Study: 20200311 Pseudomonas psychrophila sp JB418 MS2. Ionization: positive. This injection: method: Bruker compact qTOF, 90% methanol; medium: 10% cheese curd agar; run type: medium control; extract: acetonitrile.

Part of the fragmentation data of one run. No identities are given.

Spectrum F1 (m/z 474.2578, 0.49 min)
| m/z | rel. int. |
|---|---|
| 183.107 | 201 |
| 184.120 | 56 |
| 201.125 | 999 |
| 205.877 | 63 |
| 211.106 | 123 |
| 221.970 | 47 |
| 228.079 | 50 |
| 228.112 | 65 |
| 229.116 | 352 |
| 240.110 | 62 |
| 245.081 | 45 |
| 247.124 | 49 |
| 248.108 | 59 |
| 264.105 | 61 |
| 276.999 | 53 |
| 307.237 | 51 |
| 310.133 | 55 |
| 415.803 | 57 |

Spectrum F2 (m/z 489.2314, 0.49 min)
| m/z | rel. int. |
|---|---|
| 157.061 | 108 |
| 166.087 | 383 |
| 178.086 | 133 |
| 199.077 | 102 |
| 209.059 | 78 |
| 212.091 | 148 |
| 216.098 | 195 |
| 228.108 | 106 |
| 244.094 | 349 |
| 244.135 | 84 |
| 245.096 | 98 |
| 264.123 | 238 |
| 282.133 | 85 |
| 292.116 | 308 |
| 293.119 | 92 |
| 310.128 | 999 |
| 311.125 | 175 |
| 472.181 | 95 |

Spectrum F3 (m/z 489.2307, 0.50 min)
| m/z | rel. int. |
|---|---|
| 166.086 | 584 |
| 167.084 | 174 |
| 181.061 | 205 |
| 198.090 | 235 |
| 199.075 | 145 |
| 212.091 | 194 |
| 216.099 | 223 |
| 226.076 | 190 |
| 227.062 | 149 |
| 244.096 | 759 |
| 245.103 | 145 |
| 246.139 | 147 |
| 264.130 | 391 |
| 292.114 | 813 |
| 293.125 | 147 |
| 310.129 | 999 |
| 311.130 | 397 |
| 359.114 | 147 |

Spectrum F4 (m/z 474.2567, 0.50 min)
| m/z | rel. int. |
|---|---|
| 145.056 | 77 |
| 154.059 | 64 |
| 160.023 | 90 |
| 181.102 | 63 |
| 183.112 | 233 |
| 185.084 | 88 |
| 185.169 | 70 |
| 194.079 | 67 |
| 201.125 | 999 |
| 211.099 | 84 |
| 228.123 | 66 |
| 229.121 | 593 |
| 246.145 | 111 |
| 292.112 | 102 |
| 313.128 | 77 |
| 342.234 | 66 |
| 365.123 | 77 |
| 377.197 | 64 |

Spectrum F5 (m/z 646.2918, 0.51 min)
| m/z | rel. int. |
|---|---|
| 147.073 | 98 |
| 147.102 | 126 |
| 154.958 | 89 |
| 223.940 | 115 |
| 244.132 | 207 |
| 261.118 | 304 |
| 283.194 | 117 |
| 305.151 | 121 |
| 364.195 | 999 |
| 365.137 | 110 |
| 365.206 | 288 |
| 366.160 | 85 |
| 366.202 | 130 |
| 375.189 | 94 |
| 432.664 | 97 |
| 448.206 | 115 |
| 449.204 | 97 |
| 458.423 | 88 |

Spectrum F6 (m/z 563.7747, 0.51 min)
| m/z | rel. int. |
|---|---|
| 145.053 | 100 |
| 147.079 | 161 |
| 153.102 | 128 |
| 169.100 | 118 |
| 197.008 | 112 |
| 207.119 | 210 |
| 209.129 | 112 |
| 219.115 | 113 |
| 228.122 | 113 |
| 244.128 | 999 |
| 245.131 | 235 |
| 260.144 | 115 |
| 280.159 | 110 |
| 416.449 | 102 |
| 447.210 | 143 |
| 504.268 | 130 |
| 509.263 | 112 |
| 519.759 | 146 |

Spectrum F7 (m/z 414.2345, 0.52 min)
| m/z | rel. int. |
|---|---|
| 147.079 | 999 |
| 148.075 | 95 |
| 158.050 | 92 |
| 166.122 | 113 |
| 171.080 | 97 |
| 199.115 | 108 |
| 202.993 | 122 |
| 207.147 | 97 |
| 216.090 | 108 |
| 227.103 | 175 |
| 234.118 | 118 |
| 244.129 | 796 |
| 247.820 | 110 |
| 260.086 | 97 |
| 266.115 | 125 |
| 280.086 | 103 |
| 334.087 | 103 |
| 347.676 | 125 |

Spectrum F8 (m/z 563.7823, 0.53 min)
| m/z | rel. int. |
|---|---|
| 147.075 | 250 |
| 155.123 | 82 |
| 168.109 | 111 |
| 179.142 | 79 |
| 189.121 | 80 |
| 220.108 | 87 |
| 230.146 | 93 |
| 244.128 | 999 |
| 259.107 | 91 |
| 264.106 | 80 |
| 280.164 | 161 |
| 287.143 | 79 |
| 377.252 | 85 |
| 440.726 | 83 |
| 456.729 | 78 |
| 478.243 | 80 |
| 492.255 | 91 |
| 561.289 | 80 |

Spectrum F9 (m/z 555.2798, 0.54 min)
| m/z | rel. int. |
|---|---|
| 150.091 | 83 |
| 164.108 | 46 |
| 180.102 | 42 |
| 182.118 | 169 |
| 198.113 | 37 |
| 210.112 | 51 |
| 213.134 | 48 |
| 216.122 | 102 |
| 231.170 | 107 |
| 307.165 | 120 |
| 308.169 | 41 |
| 309.181 | 999 |
| 310.188 | 173 |
| 339.193 | 171 |
| 340.194 | 63 |
| 355.191 | 39 |
| 357.202 | 161 |
| 375.214 | 192 |

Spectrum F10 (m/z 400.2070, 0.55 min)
| m/z | rel. int. |
|---|---|
| 147.073 | 337 |
| 155.115 | 152 |
| 162.106 | 127 |
| 169.096 | 134 |
| 181.138 | 129 |
| 202.117 | 132 |
| 206.857 | 136 |
| 211.125 | 129 |
| 221.813 | 134 |
| 225.126 | 132 |
| 226.129 | 146 |
| 228.119 | 129 |
| 228.144 | 212 |
| 235.125 | 199 |
| 244.130 | 999 |
| 299.204 | 185 |
| 300.200 | 144 |
| 396.249 | 142 |

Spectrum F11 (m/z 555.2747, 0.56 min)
| m/z | rel. int. |
|---|---|
| 150.093 | 122 |
| 151.096 | 54 |
| 159.090 | 66 |
| 182.119 | 254 |
| 210.113 | 108 |
| 216.122 | 169 |
| 231.171 | 111 |
| 276.149 | 51 |
| 307.170 | 114 |
| 309.181 | 999 |
| 310.186 | 188 |
| 311.190 | 53 |
| 321.180 | 76 |
| 339.191 | 243 |
| 340.192 | 75 |
| 357.198 | 212 |
| 375.207 | 166 |
| 376.218 | 79 |

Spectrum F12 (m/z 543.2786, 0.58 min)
| m/z | rel. int. |
|---|---|
| 147.081 | 255 |
| 181.080 | 119 |
| 187.093 | 134 |
| 198.124 | 189 |
| 226.117 | 999 |
| 244.124 | 216 |
| 244.162 | 102 |
| 258.109 | 649 |
| 259.095 | 429 |
| 259.123 | 126 |
| 271.957 | 132 |
| 276.118 | 575 |
| 297.143 | 129 |
| 343.834 | 111 |
| 356.137 | 344 |
| 356.182 | 146 |
| 373.178 | 999 |
| 374.173 | 198 |

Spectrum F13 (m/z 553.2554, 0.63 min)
| m/z | rel. int. |
|---|---|
| 150.091 | 280 |
| 164.106 | 81 |
| 182.119 | 253 |
| 210.113 | 117 |
| 216.120 | 125 |
| 229.158 | 80 |
| 230.135 | 70 |
| 231.172 | 181 |
| 307.163 | 413 |
| 308.170 | 115 |
| 309.179 | 999 |
| 310.190 | 151 |
| 339.192 | 257 |
| 355.188 | 142 |
| 357.204 | 222 |
| 373.196 | 146 |
| 375.211 | 138 |
| 392.192 | 91 |

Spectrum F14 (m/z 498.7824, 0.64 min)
| m/z | rel. int. |
|---|---|
| 155.088 | 150 |
| 183.149 | 162 |
| 198.117 | 124 |
| 226.149 | 126 |
| 230.116 | 999 |
| 231.124 | 671 |
| 232.125 | 120 |
| 238.135 | 142 |
| 246.151 | 229 |
| 268.164 | 144 |
| 287.135 | 148 |
| 334.694 | 152 |
| 355.146 | 136 |
| 369.138 | 146 |
| 431.915 | 128 |
| 447.243 | 148 |
| 450.127 | 130 |
| 497.282 | 298 |

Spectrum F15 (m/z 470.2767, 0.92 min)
| m/z | rel. int. |
|---|---|
| 155.096 | 222 |
| 155.974 | 175 |
| 157.105 | 249 |
| 198.122 | 191 |
| 226.158 | 227 |
| 231.123 | 999 |
| 231.168 | 294 |
| 237.145 | 234 |
| 238.134 | 265 |
| 238.166 | 236 |
| 254.155 | 234 |
| 286.182 | 175 |
| 309.201 | 213 |
| 330.190 | 229 |
| 345.191 | 171 |
| 355.153 | 186 |
| 356.167 | 211 |
| 407.381 | 191 |

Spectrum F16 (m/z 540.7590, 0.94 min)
| m/z | rel. int. |
|---|---|
| 145.047 | 195 |
| 176.128 | 129 |
| 231.118 | 110 |
| 235.116 | 112 |
| 245.134 | 120 |
| 247.043 | 110 |
| 263.141 | 338 |
| 264.148 | 188 |
| 378.704 | 135 |
| 379.205 | 119 |
| 417.705 | 999 |
| 418.204 | 264 |
| 418.709 | 147 |
| 432.716 | 358 |
| 433.204 | 275 |
| 441.725 | 188 |
| 467.973 | 112 |
| 522.740 | 170 |

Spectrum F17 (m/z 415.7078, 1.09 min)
| m/z | rel. int. |
|---|---|
| 156.065 | 94 |
| 175.114 | 117 |
| 183.137 | 108 |
| 188.094 | 201 |
| 197.088 | 102 |
| 200.101 | 419 |
| 200.148 | 96 |
| 201.084 | 376 |
| 202.095 | 241 |
| 203.093 | 108 |
| 218.109 | 100 |
| 272.138 | 338 |
| 293.159 | 253 |
| 293.886 | 108 |
| 315.172 | 199 |
| 324.056 | 120 |
| 375.205 | 138 |
| 403.176 | 999 |

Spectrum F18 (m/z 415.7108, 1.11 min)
| m/z | rel. int. |
|---|---|
| 157.108 | 188 |
| 167.082 | 122 |
| 200.104 | 162 |
| 201.086 | 216 |
| 227.107 | 134 |
| 227.868 | 122 |
| 247.121 | 120 |
| 253.897 | 134 |
| 272.135 | 999 |
| 273.143 | 195 |
| 279.079 | 120 |
| 315.199 | 367 |
| 316.184 | 195 |
| 370.219 | 141 |
| 375.182 | 362 |
| 376.176 | 226 |
| 386.159 | 172 |
| 403.173 | 522 |

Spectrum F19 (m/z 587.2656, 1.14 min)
| m/z | rel. int. |
|---|---|
| 145.054 | 61 |
| 198.090 | 50 |
| 230.116 | 49 |
| 247.117 | 77 |
| 263.143 | 220 |
| 264.127 | 114 |
| 341.148 | 999 |
| 342.156 | 160 |
| 354.153 | 83 |
| 371.157 | 86 |
| 389.176 | 177 |
| 390.174 | 119 |
| 407.180 | 158 |
| 407.214 | 62 |
| 408.180 | 68 |
| 426.182 | 79 |
| 551.223 | 84 |
| 552.232 | 59 |

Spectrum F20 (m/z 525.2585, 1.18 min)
| m/z | rel. int. |
|---|---|
| 147.076 | 235 |
| 168.966 | 67 |
| 186.192 | 64 |
| 198.142 | 87 |
| 226.117 | 71 |
| 227.108 | 150 |
| 227.134 | 73 |
| 244.130 | 999 |
| 245.157 | 94 |
| 251.819 | 62 |
| 272.172 | 67 |
| 330.936 | 65 |
| 345.086 | 62 |
| 347.399 | 66 |
| 351.300 | 62 |
| 359.991 | 70 |
| 398.935 | 65 |
| 400.231 | 60 |

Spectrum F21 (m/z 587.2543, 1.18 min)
| m/z | rel. int. |
|---|---|
| 171.076 | 80 |
| 198.092 | 123 |
| 228.104 | 111 |
| 229.124 | 79 |
| 246.109 | 84 |
| 247.122 | 164 |
| 263.143 | 312 |
| 264.145 | 271 |
| 341.152 | 999 |
| 342.150 | 250 |
| 353.156 | 114 |
| 371.164 | 177 |
| 389.170 | 323 |
| 390.181 | 96 |
| 407.183 | 138 |
| 408.186 | 87 |
| 426.176 | 90 |
| 551.220 | 163 |

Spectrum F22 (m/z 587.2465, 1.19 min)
| m/z | rel. int. |
|---|---|
| 145.063 | 83 |
| 155.063 | 74 |
| 230.124 | 79 |
| 247.123 | 117 |
| 263.146 | 224 |
| 264.121 | 95 |
| 341.151 | 999 |
| 342.154 | 249 |
| 371.161 | 139 |
| 372.153 | 139 |
| 389.166 | 426 |
| 390.178 | 148 |
| 397.885 | 71 |
| 407.179 | 241 |
| 407.222 | 72 |
| 443.540 | 74 |
| 551.222 | 74 |
| 551.251 | 107 |

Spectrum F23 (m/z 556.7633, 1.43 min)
| m/z | rel. int. |
|---|---|
| 145.051 | 157 |
| 148.072 | 145 |
| 197.088 | 170 |
| 197.128 | 243 |
| 201.096 | 177 |
| 225.097 | 145 |
| 231.119 | 206 |
| 241.073 | 199 |
| 243.135 | 999 |
| 244.148 | 140 |
| 245.113 | 201 |
| 261.144 | 148 |
| 310.197 | 140 |
| 377.166 | 175 |
| 467.212 | 151 |
| 507.263 | 175 |
| 515.276 | 145 |
| 543.277 | 140 |

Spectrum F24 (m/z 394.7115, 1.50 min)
| m/z | rel. int. |
|---|---|
| 154.089 | 109 |
| 177.035 | 113 |
| 181.134 | 109 |
| 197.128 | 423 |
| 197.172 | 109 |
| 219.018 | 113 |
| 224.121 | 111 |
| 227.123 | 164 |
| 241.135 | 999 |
| 258.162 | 281 |
| 262.108 | 118 |
| 269.123 | 223 |
| 269.138 | 238 |
| 286.153 | 436 |
| 287.149 | 153 |
| 356.225 | 111 |
| 371.247 | 554 |
| 372.243 | 124 |

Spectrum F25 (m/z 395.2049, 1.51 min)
| m/z | rel. int. |
|---|---|
| 157.106 | 297 |
| 181.094 | 86 |
| 197.129 | 219 |
| 199.107 | 159 |
| 226.120 | 201 |
| 227.105 | 237 |
| 241.130 | 999 |
| 242.131 | 123 |
| 242.147 | 120 |
| 243.132 | 248 |
| 244.141 | 84 |
| 258.154 | 447 |
| 269.128 | 469 |
| 286.151 | 977 |
| 354.212 | 122 |
| 371.244 | 419 |
| 372.258 | 165 |
| 382.204 | 116 |

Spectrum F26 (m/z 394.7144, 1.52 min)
| m/z | rel. int. |
|---|---|
| 157.110 | 99 |
| 167.082 | 89 |
| 197.125 | 424 |
| 199.108 | 250 |
| 215.136 | 91 |
| 226.128 | 135 |
| 227.103 | 265 |
| 241.131 | 999 |
| 242.131 | 175 |
| 243.141 | 259 |
| 258.158 | 455 |
| 259.154 | 103 |
| 269.127 | 360 |
| 270.134 | 135 |
| 286.152 | 618 |
| 354.218 | 179 |
| 355.223 | 91 |
| 371.236 | 547 |

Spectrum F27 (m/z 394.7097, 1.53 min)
| m/z | rel. int. |
|---|---|
| 181.098 | 299 |
| 190.870 | 151 |
| 197.123 | 187 |
| 198.122 | 136 |
| 215.142 | 158 |
| 241.087 | 245 |
| 241.135 | 195 |
| 243.130 | 579 |
| 258.160 | 204 |
| 259.163 | 187 |
| 260.840 | 170 |
| 269.127 | 275 |
| 275.895 | 156 |
| 286.148 | 999 |
| 287.150 | 323 |
| 329.944 | 141 |
| 371.238 | 515 |
| 372.239 | 243 |

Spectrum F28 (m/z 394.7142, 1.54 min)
| m/z | rel. int. |
|---|---|
| 157.110 | 221 |
| 167.078 | 106 |
| 171.160 | 95 |
| 175.121 | 145 |
| 197.129 | 400 |
| 198.124 | 240 |
| 199.105 | 183 |
| 227.120 | 120 |
| 241.129 | 999 |
| 242.129 | 213 |
| 258.155 | 531 |
| 268.148 | 164 |
| 269.121 | 304 |
| 286.152 | 548 |
| 286.207 | 93 |
| 287.153 | 154 |
| 371.240 | 559 |
| 372.244 | 181 |

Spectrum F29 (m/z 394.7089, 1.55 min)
| m/z | rel. int. |
|---|---|
| 157.112 | 209 |
| 197.126 | 709 |
| 199.118 | 188 |
| 222.965 | 149 |
| 226.143 | 170 |
| 241.131 | 446 |
| 243.128 | 999 |
| 259.083 | 146 |
| 269.120 | 279 |
| 286.153 | 479 |
| 287.159 | 153 |
| 310.181 | 170 |
| 324.164 | 156 |
| 347.188 | 170 |
| 349.202 | 149 |
| 358.165 | 158 |
| 371.247 | 853 |
| 372.246 | 272 |

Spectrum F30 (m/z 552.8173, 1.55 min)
| m/z | rel. int. |
|---|---|
| 147.075 | 316 |
| 182.952 | 90 |
| 183.147 | 85 |
| 197.136 | 84 |
| 211.143 | 289 |
| 244.129 | 999 |
| 245.136 | 156 |
| 276.998 | 84 |
| 306.197 | 87 |
| 346.983 | 78 |
| 398.244 | 74 |
| 408.164 | 81 |
| 413.228 | 81 |
| 419.277 | 124 |
| 430.307 | 74 |
| 435.747 | 78 |
| 453.253 | 85 |
| 462.270 | 74 |

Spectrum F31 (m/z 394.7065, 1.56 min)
| m/z | rel. int. |
|---|---|
| 157.112 | 375 |
| 197.126 | 686 |
| 199.101 | 265 |
| 231.087 | 226 |
| 241.128 | 502 |
| 242.133 | 178 |
| 243.133 | 999 |
| 244.144 | 251 |
| 258.159 | 237 |
| 269.122 | 212 |
| 284.896 | 200 |
| 286.153 | 954 |
| 301.089 | 186 |
| 315.390 | 192 |
| 371.248 | 968 |
| 372.257 | 305 |
| 381.217 | 341 |
| 382.236 | 356 |

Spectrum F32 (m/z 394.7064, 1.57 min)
| m/z | rel. int. |
|---|---|
| 150.989 | 120 |
| 157.109 | 242 |
| 166.088 | 128 |
| 180.944 | 116 |
| 197.127 | 999 |
| 199.103 | 296 |
| 239.905 | 116 |
| 241.132 | 593 |
| 243.132 | 717 |
| 244.134 | 194 |
| 258.157 | 172 |
| 269.124 | 180 |
| 286.149 | 815 |
| 287.158 | 234 |
| 296.922 | 120 |
| 354.198 | 314 |
| 371.241 | 467 |
| 372.234 | 316 |

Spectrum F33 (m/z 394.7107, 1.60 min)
| m/z | rel. int. |
|---|---|
| 154.086 | 168 |
| 157.105 | 165 |
| 178.098 | 206 |
| 197.129 | 261 |
| 223.114 | 159 |
| 227.121 | 165 |
| 241.084 | 157 |
| 241.128 | 288 |
| 243.136 | 999 |
| 244.140 | 270 |
| 258.159 | 245 |
| 269.126 | 447 |
| 286.154 | 680 |
| 287.153 | 247 |
| 295.162 | 165 |
| 347.195 | 215 |
| 371.239 | 858 |
| 372.242 | 376 |

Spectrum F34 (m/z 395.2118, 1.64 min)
| m/z | rel. int. |
|---|---|
| 154.085 | 90 |
| 157.108 | 134 |
| 197.128 | 371 |
| 199.111 | 262 |
| 213.088 | 73 |
| 215.138 | 192 |
| 226.115 | 125 |
| 241.127 | 999 |
| 242.133 | 152 |
| 243.135 | 93 |
| 252.102 | 86 |
| 258.152 | 428 |
| 269.124 | 404 |
| 285.163 | 79 |
| 286.154 | 551 |
| 354.226 | 157 |
| 371.241 | 487 |
| 372.246 | 158 |

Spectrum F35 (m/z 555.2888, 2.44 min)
| m/z | rel. int. |
|---|---|
| 150.092 | 230 |
| 169.111 | 117 |
| 226.127 | 112 |
| 228.181 | 120 |
| 231.188 | 161 |
| 256.156 | 117 |
| 273.179 | 933 |
| 309.179 | 999 |
| 309.218 | 257 |
| 310.191 | 402 |
| 311.190 | 112 |
| 326.378 | 120 |
| 350.123 | 107 |
| 370.184 | 112 |
| 378.193 | 154 |
| 380.451 | 117 |
| 407.345 | 138 |
| 412.736 | 107 |

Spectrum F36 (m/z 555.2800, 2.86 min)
| m/z | rel. int. |
|---|---|
| 145.048 | 102 |
| 147.074 | 204 |
| 150.090 | 172 |
| 174.112 | 117 |
| 196.136 | 108 |
| 212.124 | 147 |
| 216.127 | 162 |
| 227.173 | 110 |
| 231.173 | 252 |
| 244.124 | 136 |
| 257.075 | 106 |
| 273.181 | 999 |
| 274.187 | 240 |
| 297.182 | 101 |
| 309.180 | 961 |
| 310.180 | 174 |
| 339.196 | 196 |
| 357.209 | 161 |

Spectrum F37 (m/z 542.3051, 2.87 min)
| m/z | rel. int. |
|---|---|
| 147.079 | 498 |
| 163.058 | 105 |
| 197.123 | 115 |
| 216.105 | 94 |
| 216.131 | 270 |
| 217.078 | 92 |
| 226.123 | 139 |
| 227.102 | 119 |
| 244.133 | 999 |
| 314.179 | 93 |
| 315.198 | 92 |
| 341.026 | 96 |
| 346.427 | 97 |
| 355.184 | 127 |
| 362.222 | 116 |
| 467.801 | 90 |
| 513.294 | 119 |
| 531.307 | 124 |

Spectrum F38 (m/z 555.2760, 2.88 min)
| m/z | rel. int. |
|---|---|
| 145.054 | 70 |
| 150.090 | 69 |
| 205.002 | 63 |
| 227.178 | 154 |
| 230.135 | 76 |
| 231.173 | 201 |
| 244.125 | 75 |
| 245.117 | 76 |
| 273.185 | 999 |
| 274.185 | 65 |
| 297.178 | 76 |
| 304.183 | 69 |
| 309.179 | 563 |
| 310.177 | 88 |
| 336.911 | 87 |
| 339.199 | 92 |
| 357.203 | 110 |
| 381.806 | 64 |

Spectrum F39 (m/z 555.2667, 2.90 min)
| m/z | rel. int. |
|---|---|
| 164.110 | 144 |
| 176.982 | 119 |
| 180.177 | 119 |
| 185.170 | 183 |
| 215.147 | 155 |
| 230.128 | 119 |
| 231.171 | 377 |
| 244.120 | 152 |
| 255.016 | 132 |
| 255.167 | 142 |
| 273.181 | 999 |
| 274.173 | 161 |
| 274.198 | 132 |
| 309.179 | 645 |
| 310.176 | 208 |
| 357.198 | 200 |
| 378.095 | 159 |
| 415.371 | 136 |

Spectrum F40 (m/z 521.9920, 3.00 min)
| m/z | rel. int. |
|---|---|
| 146.043 | 999 |
| 166.081 | 292 |
| 201.124 | 207 |
| 215.150 | 190 |
| 229.074 | 455 |
| 235.120 | 464 |
| 253.128 | 179 |
| 257.072 | 902 |
| 282.139 | 246 |
| 305.122 | 237 |
| 327.052 | 179 |
| 328.098 | 268 |
| 340.302 | 193 |
| 366.207 | 204 |
| 383.901 | 235 |
| 458.069 | 199 |
| 471.726 | 215 |
| 484.975 | 212 |

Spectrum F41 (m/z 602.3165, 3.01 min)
| m/z | rel. int. |
|---|---|
| 185.049 | 135 |
| 199.073 | 145 |
| 200.139 | 527 |
| 201.136 | 164 |
| 216.098 | 683 |
| 226.084 | 128 |
| 228.136 | 154 |
| 244.092 | 999 |
| 245.101 | 180 |
| 245.121 | 134 |
| 294.148 | 221 |
| 322.147 | 134 |
| 339.167 | 154 |
| 340.144 | 113 |
| 341.108 | 202 |
| 358.137 | 766 |
| 358.179 | 171 |
| 359.136 | 134 |

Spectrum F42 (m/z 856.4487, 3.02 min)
| m/z | rel. int. |
|---|---|
| 155.081 | 345 |
| 169.091 | 141 |
| 186.125 | 140 |
| 247.129 | 94 |
| 284.122 | 932 |
| 342.207 | 99 |
| 369.210 | 129 |
| 370.213 | 98 |
| 383.188 | 115 |
| 397.206 | 921 |
| 398.201 | 160 |
| 468.272 | 184 |
| 496.279 | 531 |
| 497.264 | 105 |
| 610.328 | 130 |
| 643.330 | 999 |
| 644.354 | 110 |
| 645.332 | 89 |

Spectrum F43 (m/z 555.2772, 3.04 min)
| m/z | rel. int. |
|---|---|
| 150.093 | 92 |
| 174.112 | 130 |
| 210.110 | 80 |
| 212.134 | 90 |
| 216.124 | 90 |
| 227.178 | 92 |
| 231.171 | 177 |
| 232.178 | 59 |
| 258.127 | 80 |
| 263.179 | 56 |
| 273.181 | 999 |
| 274.183 | 185 |
| 309.181 | 638 |
| 310.189 | 122 |
| 311.183 | 81 |
| 339.190 | 97 |
| 357.202 | 116 |
| 375.206 | 66 |

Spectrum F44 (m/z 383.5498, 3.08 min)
| m/z | rel. int. |
|---|---|
| 183.115 | 393 |
| 226.123 | 855 |
| 231.123 | 358 |
| 231.167 | 485 |
| 249.136 | 242 |
| 258.106 | 390 |
| 266.165 | 227 |
| 317.193 | 595 |
| 331.190 | 748 |
| 331.687 | 388 |
| 338.134 | 217 |
| 338.675 | 313 |
| 339.710 | 789 |
| 340.211 | 489 |
| 351.138 | 311 |
| 355.160 | 999 |
| 381.227 | 369 |
| 381.251 | 286 |

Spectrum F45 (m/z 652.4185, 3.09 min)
| m/z | rel. int. |
|---|---|
| 147.076 | 153 |
| 169.137 | 118 |
| 185.162 | 85 |
| 192.102 | 45 |
| 197.133 | 170 |
| 213.158 | 114 |
| 214.173 | 48 |
| 244.131 | 999 |
| 245.141 | 93 |
| 246.137 | 38 |
| 310.222 | 106 |
| 311.214 | 59 |
| 329.864 | 39 |
| 343.191 | 41 |
| 401.436 | 42 |
| 440.255 | 53 |
| 502.311 | 38 |
| 526.450 | 41 |

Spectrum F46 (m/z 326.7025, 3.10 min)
| m/z | rel. int. |
|---|---|
| 147.074 | 786 |
| 148.077 | 194 |
| 169.138 | 675 |
| 170.134 | 138 |
| 183.146 | 181 |
| 185.163 | 727 |
| 197.130 | 340 |
| 200.878 | 241 |
| 213.160 | 626 |
| 224.893 | 135 |
| 227.104 | 249 |
| 228.104 | 164 |
| 238.888 | 135 |
| 244.132 | 999 |
| 245.132 | 184 |
| 246.860 | 337 |
| 282.891 | 143 |
| 285.276 | 197 |

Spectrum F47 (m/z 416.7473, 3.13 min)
| m/z | rel. int. |
|---|---|
| 147.036 | 151 |
| 147.112 | 243 |
| 157.096 | 145 |
| 157.137 | 291 |
| 185.998 | 164 |
| 213.064 | 180 |
| 226.117 | 999 |
| 240.164 | 180 |
| 247.108 | 230 |
| 255.186 | 145 |
| 283.206 | 172 |
| 292.128 | 177 |
| 324.687 | 455 |
| 342.404 | 182 |
| 344.419 | 180 |
| 347.918 | 188 |
| 389.180 | 196 |
| 390.204 | 193 |

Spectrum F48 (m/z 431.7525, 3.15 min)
| m/z | rel. int. |
|---|---|
| 198.126 | 410 |
| 226.120 | 579 |
| 244.130 | 462 |
| 248.157 | 346 |
| 257.174 | 252 |
| 263.136 | 274 |
| 276.999 | 307 |
| 292.135 | 410 |
| 324.690 | 368 |
| 361.238 | 210 |
| 366.219 | 217 |
| 366.723 | 285 |
| 375.213 | 999 |
| 375.712 | 289 |
| 376.219 | 289 |
| 389.185 | 638 |
| 390.182 | 223 |
| 397.061 | 217 |

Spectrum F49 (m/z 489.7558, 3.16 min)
| m/z | rel. int. |
|---|---|
| 147.078 | 136 |
| 166.082 | 86 |
| 187.107 | 487 |
| 215.101 | 206 |
| 226.077 | 109 |
| 229.160 | 81 |
| 231.173 | 103 |
| 244.085 | 141 |
| 244.129 | 116 |
| 245.099 | 81 |
| 246.195 | 92 |
| 314.171 | 92 |
| 382.700 | 999 |
| 383.197 | 336 |
| 389.355 | 92 |
| 403.694 | 82 |
| 428.271 | 91 |
| 461.123 | 81 |

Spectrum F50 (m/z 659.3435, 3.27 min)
| m/z | rel. int. |
|---|---|
| 150.059 | 45 |
| 171.107 | 57 |
| 188.893 | 50 |
| 217.130 | 226 |
| 229.122 | 45 |
| 245.113 | 999 |
| 246.113 | 195 |
| 268.165 | 75 |
| 273.153 | 66 |
| 274.169 | 53 |
| 292.115 | 62 |
| 316.163 | 50 |
| 356.826 | 45 |
| 419.717 | 47 |
| 452.491 | 52 |
| 467.550 | 49 |
| 489.227 | 57 |
| 519.428 | 62 |

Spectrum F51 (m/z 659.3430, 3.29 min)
| m/z | rel. int. |
|---|---|
| 217.132 | 184 |
| 218.134 | 85 |
| 226.128 | 51 |
| 244.134 | 52 |
| 245.118 | 999 |
| 246.120 | 106 |
| 247.118 | 102 |
| 268.164 | 180 |
| 357.152 | 56 |
| 359.326 | 60 |
| 387.247 | 79 |
| 392.200 | 121 |
| 406.198 | 51 |
| 453.680 | 59 |
| 473.106 | 52 |
| 478.053 | 54 |
| 551.716 | 51 |
| 592.107 | 51 |

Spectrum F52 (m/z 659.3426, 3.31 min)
| m/z | rel. int. |
|---|---|
| 171.111 | 106 |
| 200.119 | 51 |
| 217.133 | 223 |
| 217.166 | 55 |
| 218.135 | 58 |
| 245.114 | 999 |
| 245.168 | 54 |
| 246.119 | 178 |
| 247.111 | 70 |
| 268.165 | 52 |
| 268.185 | 62 |
| 269.166 | 88 |
| 278.173 | 63 |
| 280.135 | 50 |
| 288.222 | 52 |
| 387.239 | 82 |
| 392.205 | 54 |
| 489.232 | 79 |

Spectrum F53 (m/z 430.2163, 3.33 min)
| m/z | rel. int. |
|---|---|
| 185.163 | 172 |
| 192.103 | 405 |
| 197.128 | 999 |
| 198.125 | 226 |
| 202.094 | 151 |
| 215.141 | 694 |
| 230.137 | 205 |
| 233.149 | 363 |
| 263.141 | 717 |
| 264.158 | 182 |
| 289.131 | 151 |
| 345.372 | 186 |
| 353.182 | 151 |
| 363.376 | 163 |
| 399.766 | 163 |
| 410.205 | 191 |
| 417.709 | 415 |
| 421.957 | 158 |

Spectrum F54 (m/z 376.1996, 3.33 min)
| m/z | rel. int. |
|---|---|
| 167.085 | 248 |
| 171.083 | 173 |
| 197.128 | 685 |
| 198.121 | 190 |
| 211.161 | 304 |
| 215.141 | 185 |
| 225.127 | 248 |
| 226.121 | 559 |
| 244.167 | 207 |
| 263.138 | 999 |
| 264.136 | 396 |
| 264.163 | 165 |
| 336.928 | 168 |
| 337.188 | 173 |
| 338.189 | 163 |
| 339.011 | 160 |
| 355.160 | 520 |
| 355.200 | 226 |

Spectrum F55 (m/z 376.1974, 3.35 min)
| m/z | rel. int. |
|---|---|
| 197.128 | 730 |
| 198.133 | 169 |
| 209.089 | 70 |
| 215.140 | 76 |
| 225.124 | 141 |
| 226.121 | 196 |
| 242.158 | 89 |
| 251.149 | 171 |
| 263.139 | 999 |
| 264.142 | 154 |
| 321.192 | 130 |
| 354.193 | 62 |
| 355.166 | 182 |
| 355.207 | 74 |
| 360.673 | 88 |
| 360.695 | 105 |
| 361.195 | 88 |
| 365.174 | 78 |

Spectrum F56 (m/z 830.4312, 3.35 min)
| m/z | rel. int. |
|---|---|
| 156.101 | 334 |
| 183.115 | 329 |
| 199.072 | 278 |
| 201.123 | 706 |
| 211.107 | 306 |
| 228.137 | 673 |
| 229.118 | 999 |
| 244.093 | 769 |
| 340.178 | 260 |
| 342.209 | 592 |
| 357.182 | 683 |
| 359.107 | 299 |
| 455.183 | 468 |
| 456.241 | 296 |
| 472.210 | 544 |
| 489.234 | 331 |
| 567.323 | 271 |
| 585.269 | 281 |

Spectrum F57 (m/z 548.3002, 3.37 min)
| m/z | rel. int. |
|---|---|
| 157.134 | 838 |
| 185.134 | 261 |
| 198.118 | 299 |
| 226.126 | 176 |
| 231.128 | 203 |
| 375.214 | 209 |
| 375.714 | 182 |
| 414.217 | 238 |
| 414.713 | 253 |
| 438.220 | 408 |
| 438.725 | 245 |
| 447.231 | 999 |
| 447.737 | 648 |
| 447.787 | 190 |
| 448.228 | 464 |
| 456.232 | 853 |
| 456.763 | 401 |
| 512.273 | 182 |

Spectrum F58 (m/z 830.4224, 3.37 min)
| m/z | rel. int. |
|---|---|
| 183.114 | 277 |
| 185.056 | 178 |
| 201.119 | 322 |
| 202.104 | 173 |
| 209.062 | 201 |
| 211.099 | 196 |
| 228.135 | 445 |
| 229.115 | 999 |
| 244.099 | 301 |
| 246.143 | 199 |
| 297.205 | 204 |
| 342.203 | 213 |
| 385.165 | 173 |
| 455.177 | 204 |
| 455.228 | 187 |
| 456.303 | 187 |
| 472.215 | 353 |
| 604.102 | 182 |

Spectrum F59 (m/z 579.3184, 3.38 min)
| m/z | rel. int. |
|---|---|
| 147.045 | 214 |
| 155.080 | 214 |
| 167.079 | 171 |
| 169.133 | 418 |
| 173.095 | 566 |
| 181.100 | 553 |
| 182.095 | 154 |
| 234.133 | 161 |
| 258.105 | 288 |
| 275.103 | 348 |
| 279.138 | 152 |
| 292.131 | 999 |
| 293.126 | 189 |
| 371.235 | 171 |
| 421.176 | 510 |
| 421.236 | 247 |
| 428.267 | 390 |
| 541.348 | 196 |

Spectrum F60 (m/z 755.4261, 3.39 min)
| m/z | rel. int. |
|---|---|
| 168.063 | 112 |
| 198.126 | 107 |
| 201.983 | 110 |
| 212.104 | 111 |
| 226.118 | 695 |
| 227.121 | 118 |
| 229.123 | 124 |
| 230.109 | 151 |
| 355.162 | 999 |
| 356.169 | 215 |
| 386.071 | 109 |
| 454.227 | 450 |
| 455.233 | 189 |
| 525.275 | 169 |
| 585.318 | 526 |
| 585.383 | 243 |
| 586.333 | 173 |
| 624.319 | 111 |
